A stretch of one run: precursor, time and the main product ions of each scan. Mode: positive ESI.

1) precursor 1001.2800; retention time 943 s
strong (>30%): 1001.2797
weak (<5%): 270.9655

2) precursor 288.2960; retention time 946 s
strong (>30%): 70.0670 88.0799 106.0883 288.2991
medium (5-30%): 85.1018 88.0722 226.2600 248.9951 250.9708 252.9774 270.2737 271.2900
weak (<5%): 57.0787 71.0682 89.0853 93.0745 103.0954 106.0640 107.0581 124.0968 132.9745 146.0659 149.0904 177.0956 178.9681 183.0694 204.9095 205.0157 217.0849 222.9426 223.0353 245.1185 248.9825 252.9557 263.0772

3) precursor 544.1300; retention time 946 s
strong (>30%): 543.1273 544.1278

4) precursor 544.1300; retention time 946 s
strong (>30%): 543.1271 544.1274
weak (<5%): 543.1986 543.2941

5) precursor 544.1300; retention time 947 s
strong (>30%): 543.1273 544.1279
weak (<5%): 543.1996

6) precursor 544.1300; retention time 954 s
strong (>30%): 543.1265 544.1266

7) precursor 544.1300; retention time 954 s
strong (>30%): 543.1276 544.1268
weak (<5%): 543.1938

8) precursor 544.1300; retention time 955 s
strong (>30%): 543.1277 544.1278

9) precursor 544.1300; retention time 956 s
strong (>30%): 543.1277 544.1271

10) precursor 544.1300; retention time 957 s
strong (>30%): 544.1271
weak (<5%): 281.0543

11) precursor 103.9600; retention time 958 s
strong (>30%): 92.0505 93.0605
medium (5-30%): 65.0405 79.0595

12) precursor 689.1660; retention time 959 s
strong (>30%): 689.1666
weak (<5%): 341.0131

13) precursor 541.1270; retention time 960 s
strong (>30%): 541.1282
weak (<5%): 283.0483

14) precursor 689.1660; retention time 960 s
strong (>30%): 689.1670

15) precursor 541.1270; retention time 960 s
strong (>30%): 541.1280

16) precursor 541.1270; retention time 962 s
strong (>30%): 541.1293
weak (<5%): 487.2741

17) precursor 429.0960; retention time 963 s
strong (>30%): 73.0480 147.0695 207.0357 213.0751 215.0698 324.9917
medium (5-30%): 75.0430 76.0211 81.0676 95.0884 107.0883 123.1215 129.9447 145.0116 148.0703 149.0508 150.0489 159.0261 161.0283 171.0019 171.0109 173.0200 191.0048 214.0748 215.0839 216.0676 226.0813 227.0719 260.0688 261.0558 271.2219 282.9522 319.3047 326.9850 341.0214 404.4150

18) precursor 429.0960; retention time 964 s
strong (>30%): 73.0495 147.0707 213.0752 215.0741 324.9909 325.9944
medium (5-30%): 73.0579 79.0616 107.0849 109.1054 130.9921 131.0419 132.9923 140.9829 149.0464 149.0586 150.9198 158.0060 161.0210 171.0020 172.0395 173.0282 191.0006 207.0480 208.0360 214.0760 225.0791 227.0769 227.1075 231.1019 259.0571 261.0605 280.1242 341.0162 343.0165 353.1945

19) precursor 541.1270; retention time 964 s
strong (>30%): 541.1284

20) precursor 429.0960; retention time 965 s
strong (>30%): 73.0482 147.0680 207.0331 215.0741 324.9975
medium (5-30%): 95.0883 128.9825 148.0683 149.0469 156.9986 173.0245 207.0026 213.0700 214.0762 215.2223 216.0746 226.0798 227.0720 261.0571 296.9563 326.9882 341.0216 387.3469
weak (<5%): 74.0670 79.0548 93.0750 96.0900 121.0626 149.0675 158.0201 161.0240 162.9936 171.0276 172.0236 225.0755 387.9535

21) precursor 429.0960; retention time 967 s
strong (>30%): 147.0689 215.0717 341.0183
medium (5-30%): 73.0510 79.0567 95.0894 97.1019 132.9981 144.9945 148.0705 149.0511 151.0063 159.0077 171.0059 173.0280 185.1531 207.0361 209.0170 210.9502 213.0751 214.0817 215.1280 216.0782 225.0390 226.0742 227.0688 228.0750 261.0658 284.2176 298.9502 324.9912 325.0105 326.9892
weak (<5%): 106.0824 107.0947 181.0125

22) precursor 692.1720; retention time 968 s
strong (>30%): 692.1644
weak (<5%): 481.2741 493.2681 527.2598 690.1673

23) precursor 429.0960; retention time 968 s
strong (>30%): 73.0497 147.0678 149.0494 213.0746 215.0760 324.9850 342.0198
medium (5-30%): 60.0281 73.0412 91.0539 95.0941 105.0764 107.0861 122.1031 131.0389 133.0191 148.0764 157.0082 159.0261 160.0162 171.0099 172.0003 172.0158 191.0079 207.0365 216.0723 219.0182 225.0372 227.0717 230.1636 232.1396 244.0780 260.0739 325.9910 328.0009 387.9528

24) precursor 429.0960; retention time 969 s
strong (>30%): 73.0502 147.0700 149.0466 215.0706
medium (5-30%): 81.0734 104.9783 105.0669 131.0337 144.9912 148.1111 149.0282 154.9903 156.9975 161.0178 207.0324 209.0213 213.0710 225.0639 311.3035 324.9812 324.9999 325.9854 326.0042 327.9844 341.0317 360.0444 361.0532 388.2057
weak (<5%): 75.0445 77.0423 92.0587 174.0341 202.1317 219.0124 321.2429 413.1788

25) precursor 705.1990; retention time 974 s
strong (>30%): 705.1971
weak (<5%): 704.5119

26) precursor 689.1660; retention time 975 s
strong (>30%): 689.1671
weak (<5%): 343.0256 632.3395 634.3262 648.3591 649.3676

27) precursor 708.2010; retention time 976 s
strong (>30%): 708.1966
medium (5-30%): 418.2549 474.3180
weak (<5%): 362.1743 362.1925 419.2438 475.3275 530.3855 586.4539 706.1990

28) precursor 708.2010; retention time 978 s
strong (>30%): 708.1983
medium (5-30%): 474.3188
weak (<5%): 362.1957 418.2567 475.3202 530.3818 706.1961

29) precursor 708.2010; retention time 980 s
strong (>30%): 708.1970
weak (<5%): 124.0913 362.1936 418.2618 474.3143 527.2598 706.1974

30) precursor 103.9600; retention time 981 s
strong (>30%): 65.0421 77.0405 92.0527 93.0564
medium (5-30%): 67.0438 78.0366 79.0555 91.0592

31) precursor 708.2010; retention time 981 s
strong (>30%): 708.1979
medium (5-30%): 474.3186
weak (<5%): 342.2182 365.1972 418.2584 475.3194 503.2994 530.3763 706.2050

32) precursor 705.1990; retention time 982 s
strong (>30%): 705.1937
weak (<5%): 705.2635

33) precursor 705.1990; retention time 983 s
strong (>30%): 705.1987
weak (<5%): 149.0446 343.0191

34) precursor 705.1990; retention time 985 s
strong (>30%): 705.1962
weak (<5%): 121.1014 147.0628 281.0529 508.2211 681.8541 694.0693

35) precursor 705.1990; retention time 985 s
strong (>30%): 705.1984
weak (<5%): 59.0535 305.1035 354.3434 357.1567 358.0656 363.1607 423.0217 439.2112 451.3338 463.8331 464.8913 527.2503 540.1486 540.2971 540.3758 543.3922 547.3777 563.3583 659.9606 671.0688

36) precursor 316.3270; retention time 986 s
strong (>30%): 70.0678 88.0788 106.0900 316.3282
medium (5-30%): 71.0889 85.1055 89.0815 102.0969 213.1230 280.8275 298.2518 298.3194 299.3186
weak (<5%): 97.9557 103.9509 107.0891 123.0736 140.1423 214.0507 232.1093 237.1183 240.9121 272.3040 278.1499

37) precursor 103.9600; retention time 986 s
strong (>30%): 65.0423 67.0596 77.0424 92.0535
medium (5-30%): 66.0485 78.0352 79.0557 80.0465 80.0544 91.0402 91.0565 93.0587

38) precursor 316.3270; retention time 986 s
strong (>30%): 70.0674 88.0783 106.0899 316.3251
medium (5-30%): 89.0812 102.0941 272.2969 298.3175
weak (<5%): 92.0616 107.0677 149.0224 172.0827 213.1160 238.1167 300.3313

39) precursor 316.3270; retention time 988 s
strong (>30%): 88.0787 106.0886 316.3234
medium (5-30%): 70.0683 71.0732 71.0884 102.0951 196.0851 298.3119
weak (<5%): 72.0808 72.0935 200.1554 254.2964 284.1981

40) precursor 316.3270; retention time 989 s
strong (>30%): 70.0683 88.0788 106.0892 316.3285
medium (5-30%): 102.0929 107.0923 298.3130
weak (<5%): 86.1092 108.0854 138.0779 261.1101 276.1237

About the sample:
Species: Bacillus velezensis
Instrument: Xevo G2 Q-Tof
Preparation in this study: Extracts from agar cultures analysed by LC-MS on a Xevo G2 Q-Tof, centroid data; three injections per sample.
Sample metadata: medium: LB; treatment: monoculture (no co-culture partner)
Data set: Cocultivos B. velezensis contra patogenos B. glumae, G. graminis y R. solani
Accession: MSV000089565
